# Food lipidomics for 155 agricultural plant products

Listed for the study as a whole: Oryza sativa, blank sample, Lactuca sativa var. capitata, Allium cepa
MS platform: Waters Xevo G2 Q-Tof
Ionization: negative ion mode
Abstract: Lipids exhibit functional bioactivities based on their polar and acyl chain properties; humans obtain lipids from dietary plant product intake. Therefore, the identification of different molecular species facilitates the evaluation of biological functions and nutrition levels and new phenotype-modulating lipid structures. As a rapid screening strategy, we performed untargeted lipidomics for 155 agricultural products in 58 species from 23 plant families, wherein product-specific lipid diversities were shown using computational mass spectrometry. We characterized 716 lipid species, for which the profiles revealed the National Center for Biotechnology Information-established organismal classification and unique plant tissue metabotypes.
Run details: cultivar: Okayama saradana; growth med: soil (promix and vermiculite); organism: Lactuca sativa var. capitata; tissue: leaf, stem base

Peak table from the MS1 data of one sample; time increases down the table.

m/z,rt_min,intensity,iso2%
638.419,3.44,3.8e2,-
801.544,3.45,2.6e2,-
696.480,3.45,1.9e2,-
695.462,3.47,4.6e2,-
768.496,3.49,6.9e2,-
973.543,3.49,3.2e2,-
885.347,3.55,5.0e2,-
887.361,3.61,2.8e2,-
1461.974,3.64,3.6e2,-
669.454,3.64,3.3e2,-
1516.010,3.69,2.5e2,-
158.979,3.76,5.3e2,-
799.547,3.85,3.4e2,-
794.530,3.85,2.5e2,-
771.517,3.89,5.0e2,-
106.043,3.89,2.4e2,-
813.497,3.89,2.2e2,-
1517.043,3.99,6.6e2,-
1427.002,4.02,5.6e2,-
1487.021,4.02,3.9e2,-
123.058,4.02,2.2e2,-
142.883,4.02,1.6e2,-
848.564,4.06,5.9e2,-
1400.985,4.06,2.8e2,-
100.934,4.06,1.5e2,-
180.839,4.09,5.8e2,-
1397.970,4.09,4.8e2,-
942.620,4.12,6.8e2,-
871.579,4.12,2.4e2,-
671.476,4.12,2.3e2,-
1556.095,4.14,6.4e2,-
816.578,4.14,5.5e2,-
137.011,4.14,1.9e2,-
737.513,4.16,5.2e2,-
1465.044,4.16,3.5e2,-
1470.078,4.16,2.8e2,-
787.511,4.18,6.5e2,-
817.572,4.18,5.4e2,-
1491.058,4.18,2.3e2,-
144.881,4.18,1.9e2,-
949.505,4.20,6.4e2,-
552.500,4.20,5.8e2,-
837.568,4.20,4.9e2,-
1500.105,4.22,3.4e2,-
1270.015,4.22,2.5e2,-
862.575,4.22,1.9e2,-
790.573,4.24,2.5e2,-
1586.132,4.27,6.6e2,61
1498.076,4.27,5.3e2,-
144.879,4.27,2.3e2,-
984.491,4.30,4.7e2,-
142.886,4.30,2.8e2,-
1445.041,4.30,2.6e2,-
748.517,4.32,5.2e2,-
918.630,4.32,5.1e2,-
980.626,4.32,4.6e2,-
739.505,4.32,2.0e2,-
983.513,4.34,6.7e2,-
701.513,4.34,6.2e2,-
693.440,4.34,4.7e2,-
671.477,4.34,4.5e2,-
820.564,4.34,3.7e2,-
845.578,4.34,3.3e2,-
867.578,4.34,2.8e2,-
871.574,4.34,2.6e2,-
812.587,4.34,1.5e2,-
100.934,4.35,5.0e2,-
811.551,4.35,4.4e2,-
913.550,4.35,3.2e2,-
981.605,4.35,2.1e2,-
1470.057,4.36,4.6e2,-
1521.087,4.36,2.5e2,-
889.577,4.36,2.2e2,-
728.512,4.39,6.1e2,-
617.508,4.39,3.7e2,-
778.558,4.39,3.2e2,-
914.536,4.39,3.0e2,-
739.529,4.40,6.1e2,-
838.570,4.40,5.1e2,-
1020.515,4.45,3.6e2,-
1093.370,4.45,3.5e2,-
1018.531,4.45,3.1e2,-
1047.508,4.45,2.7e2,-
1001.535,4.48,6.3e2,-
1029.529,4.48,2.7e2,-
987.520,4.48,2.5e2,-
197.809,4.50,4.6e2,-
1060.580,4.50,2.3e2,-
975.529,4.52,2.4e2,-
1039.542,4.52,2.1e2,-
816.565,4.54,3.4e2,-
812.552,4.54,1.6e2,-
695.476,4.55,5.0e2,-
1052.549,4.55,3.7e2,-
714.501,4.55,3.5e2,-
854.600,4.55,3.3e2,-
779.571,4.55,2.2e2,-
794.540,4.57,4.1e2,-
1028.534,4.57,2.8e2,-
961.564,4.57,2.7e2,-
144.883,4.59,3.9e2,-
822.562,4.59,3.4e2,-
671.465,4.59,3.4e2,-
697.478,4.59,1.9e2,-
1591.159,4.60,2.7e2,-
694.452,4.60,1.8e2,-
584.525,4.61,6.3e2,-
851.592,4.61,5.5e2,-
995.547,4.61,3.9e2,-
1015.643,4.61,3.1e2,-
848.592,4.61,2.5e2,-
671.478,4.62,3.7e2,-
1529.147,4.62,3.0e2,-
745.538,4.62,2.8e2,-
672.475,4.62,2.7e2,-
1530.116,4.62,2.5e2,-
807.595,4.62,2.1e2,-
855.605,4.62,2.0e2,-
844.615,4.63,3.0e2,-
123.055,4.63,2.9e2,-
883.557,4.63,2.6e2,-
934.514,4.64,3.4e2,-
812.542,4.64,3.0e2,-
709.474,4.64,2.0e2,-
687.494,4.64,1.8e2,-
123.060,4.64,1.7e2,-
1554.147,4.65,2.2e2,-
882.553,4.66,3.5e2,-
859.624,4.66,2.5e2,-
696.468,4.66,2.2e2,-
839.602,4.66,1.7e2,-
824.555,4.66,5.9e2,-
819.566,4.66,4.4e2,-
793.544,4.66,3.6e2,-
800.544,4.66,3.3e2,-
693.445,4.66,2.9e2,-
822.547,4.67,6.0e2,-
695.469,4.68,5.4e2,-
716.535,4.68,3.4e2,-
158.976,4.68,3.2e2,-
672.483,4.68,1.6e2,-
1050.567,4.70,2.8e2,-
785.547,4.70,1.7e2,-
687.547,4.71,6.9e2,-
996.516,4.71,2.8e2,-
671.564,4.71,2.2e2,-
1003.464,4.72,5.7e2,-
1004.539,4.72,5.1e2,-
1001.536,4.72,4.7e2,-
1017.540,4.72,4.6e2,-
976.534,4.72,3.5e2,-
624.557,4.74,5.6e2,-
995.528,4.74,5.6e2,-
1020.514,4.74,5.6e2,-
1006.516,4.74,4.6e2,-
1095.390,4.74,3.2e2,-
1028.526,4.74,3.1e2,-
1027.547,4.74,2.1e2,-
1025.541,4.75,4.3e2,-
975.530,4.75,3.0e2,-
1028.553,4.75,2.8e2,-
197.809,4.75,2.7e2,-
1024.553,4.75,2.4e2,-
1033.548,4.75,2.4e2,-
1040.540,4.75,2.4e2,-
845.604,4.75,2.2e2,-
1023.537,4.75,2.2e2,-
979.510,4.75,1.9e2,-
1069.505,4.76,2.2e2,-
1009.537,4.78,3.2e2,-
960.667,4.78,1.6e2,-
769.558,4.79,4.5e2,-
874.666,4.79,1.7e2,-
669.453,4.81,2.6e2,-
109.038,4.83,5.7e2,-
844.580,4.83,4.9e2,-
842.663,4.83,2.6e2,-
187.942,4.83,2.0e2,-
859.635,4.83,1.8e2,-
136.053,4.83,1.7e2,-
106.042,4.83,1.5e2,-
794.554,4.86,5.8e2,-
938.634,4.86,4.3e2,-
902.648,4.86,2.3e2,-
695.466,4.87,5.4e2,-
693.444,4.87,5.1e2,-
800.546,4.87,3.6e2,-
928.662,4.87,3.3e2,-
1036.551,4.87,2.1e2,-
739.581,4.87,2.0e2,-
101.934,4.87,1.7e2,-
967.536,4.87,1.6e2,-
826.565,4.88,5.1e2,-
743.562,4.88,3.8e2,-
1000.528,4.88,3.4e2,-
812.552,4.88,2.8e2,-
825.548,4.88,2.5e2,-
142.882,4.88,2.4e2,-
843.596,4.88,4.2e2,-
1017.663,4.88,3.6e2,-
